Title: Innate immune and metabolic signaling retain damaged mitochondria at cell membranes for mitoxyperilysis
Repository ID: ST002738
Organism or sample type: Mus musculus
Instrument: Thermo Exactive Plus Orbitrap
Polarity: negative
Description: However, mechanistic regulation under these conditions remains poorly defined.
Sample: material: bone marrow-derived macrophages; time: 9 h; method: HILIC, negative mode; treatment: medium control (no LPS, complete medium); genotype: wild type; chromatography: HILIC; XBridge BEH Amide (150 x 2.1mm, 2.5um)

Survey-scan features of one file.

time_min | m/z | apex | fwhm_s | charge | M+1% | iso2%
20.84 | 298.1383 | 7.0e4 | 12 | - | - | -
20.84 | 772.5285 | 6.0e4 | 15 | - | - | -
20.84 | 349.0265 | 4.2e4 | 40 | - | - | -
20.88 | 100.0404 | 1.4e5 | 15 | - | - | -
20.88 | 700.5717 | 1.1e5 | 20 | - | - | -
20.88 | 895.8376 | 8.7e4 | 10 | 2 | 81 | -
20.88 | 173.0819 | 4.7e4 | 107 | - | - | -
20.88 | 93.0345 | 4.4e4 | 77 | - | - | -
20.88 | 242.1146 | 4.1e4 | 45 | - | - | -
20.92 | 782.2740 | 1.1e6 | 12 | 2 | 63 | -
20.92 | 731.7489 | 8.5e5 | 12 | 2 | 65 | -
20.92 | 808.2757 | 3.0e5 | 12 | 1 | 37 | 10
20.92 | 810.9608 | 1.4e5 | 12 | 3 | 130 | -
20.92 | 686.2336 | 7.8e4 | 25 | - | - | -
20.92 | 160.0616 | 7.4e4 | 17 | - | - | -
20.92 | 403.6328 | 7.2e4 | 15 | - | - | -
20.92 | 831.2619 | 7.1e4 | 12 | 2 | 86 | -
20.92 | 261.0726 | 6.6e4 | 74 | - | - | -
20.92 | 373.6224 | 5.8e4 | 15 | - | - | -
20.92 | 742.7399 | 5.4e4 | 10 | - | - | -
20.92 | 748.2554 | 5.4e4 | 15 | - | - | -
20.92 | 842.0441 | 5.4e4 | 12 | - | - | -
20.96 | 896.3057 | 1.9e5 | 12 | 3 | 101 | -
20.96 | 722.7437 | 1.8e5 | 12 | 2 | 61 | -
20.96 | 854.6328 | 1.5e5 | 12 | 3 | 102 | -
20.96 | 823.6245 | 1.3e5 | 10 | 3 | 104 | -
20.96 | 701.7385 | 1.2e5 | 12 | 2 | 65 | -
20.96 | 484.1670 | 1.2e5 | 17 | 2 | 43 | -
20.96 | 800.2618 | 1.0e5 | 12 | 2 | 65 | -
20.96 | 878.6557 | 6.7e4 | 10 | 3 | 108 | -
20.96 | 433.6432 | 6.6e4 | 15 | - | - | -
20.96 | 220.9709 | 6.6e4 | 89 | - | - | -
20.96 | 287.9941 | 5.8e4 | 94 | - | - | -
20.96 | 812.2840 | 5.3e4 | 17 | - | - | -
20.96 | 852.5460 | 4.8e4 | 20 | - | - | -
20.96 | 424.6379 | 4.2e4 | 10 | - | - | -
21.00 | 647.7221 | 9.8e5 | 10 | 2 | 51 | -
21.00 | 259.1410 | 4.5e5 | 15 | 1 | 8 | -
21.00 | 567.7025 | 4.3e5 | 10 | 2 | 56 | -
21.00 | 539.6882 | 1.2e5 | 12 | 2 | 53 | -
